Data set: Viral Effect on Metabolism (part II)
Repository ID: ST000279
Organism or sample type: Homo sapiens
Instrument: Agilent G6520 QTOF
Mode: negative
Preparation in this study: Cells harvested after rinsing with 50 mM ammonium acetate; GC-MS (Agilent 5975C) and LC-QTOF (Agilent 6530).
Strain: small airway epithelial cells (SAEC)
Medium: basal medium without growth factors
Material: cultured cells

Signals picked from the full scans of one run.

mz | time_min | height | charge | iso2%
253.021 | 27.01 | 9.2e3 | - | -
227.202 | 27.01 | 5.6e3 | - | -
293.179 | 27.04 | 6.0e3 | 1 | -
248.973 | 27.07 | 6.6e4 | 1 | -
175.043 | 27.26 | 1.6e5 | - | -
176.045 | 27.34 | 1.9e4 | - | -
177.042 | 27.36 | 7.8e3 | - | -
249.026 | 27.61 | 5.4e3 | - | -
249.024 | 28.12 | 5.5e3 | - | -
982.993 | 28.16 | 5.3e4 | 1 | 3
955.971 | 28.16 | 9.3e3 | 1 | 31
1176.238 | 28.16 | 8.7e3 | 1 | -
249.028 | 28.62 | 6.3e3 | - | -
325.019 | 28.66 | 5.4e3 | - | -
249.025 | 28.77 | 6.3e3 | - | -
249.025 | 29.01 | 6.7e3 | - | -
249.024 | 30.52 | 6.8e3 | - | -
253.072 | 30.69 | 4.1e3 | - | -
209.069 | 31.59 | 4.1e3 | - | -
249.028 | 31.62 | 7.5e3 | - | -
208.071 | 32.07 | 1.0e4 | - | -
249.028 | 32.24 | 7.3e3 | - | -
233.046 | 32.31 | 9.5e3 | - | -
249.028 | 32.42 | 7.2e3 | - | -
207.069 | 32.84 | 7.1e4 | - | -
193.054 | 33.17 | 7.7e3 | - | -
285.099 | 33.59 | 1.2e4 | - | -
982.992 | 33.76 | 8.7e4 | 1 | 4
119.036 | 33.76 | 8.7e4 | 1 | -
966.996 | 33.76 | 7.0e4 | 1 | 3
805.985 | 33.76 | 4.7e4 | 1 | 3
255.233 | 33.76 | 4.2e4 | 1 | -
966.000 | 33.76 | 2.8e4 | - | -
283.264 | 33.76 | 2.5e4 | 1 | -
1033.988 | 33.76 | 2.3e4 | 1 | -
996.011 | 33.76 | 1.7e4 | 1 | 5
955.971 | 33.76 | 1.6e4 | 1 | 33
1040.039 | 33.76 | 1.5e4 | 1 | 7
1176.236 | 33.76 | 1.3e4 | 1 | 12
253.217 | 33.76 | 5.9e3 | 1 | -
705.991 | 33.76 | 5.8e3 | - | -
940.002 | 33.76 | 5.5e3 | 1 | -
281.249 | 33.76 | 4.4e3 | 1 | -
241.217 | 33.76 | 4.1e3 | - | -
59.015 | 33.79 | 5.2e3 | - | -
247.048 | 33.84 | 1.3e4 | - | -
141.016 | 34.17 | 8.0e3 | 1 | -
175.054 | 34.31 | 1.4e5 | 1 | 5
208.083 | 34.31 | 1.1e4 | - | -
119.026 | 34.32 | 9.3e3 | - | -
285.061 | 34.34 | 4.8e3 | - | -
209.081 | 34.34 | 4.1e3 | - | -
325.037 | 34.34 | 4.1e3 | 1 | -
207.082 | 34.36 | 7.7e4 | - | -
248.986 | 34.36 | 1.5e4 | - | -
285.116 | 34.36 | 1.3e4 | 1 | 8
247.062 | 34.36 | 1.2e4 | - | -
172.969 | 34.37 | 1.4e4 | - | -
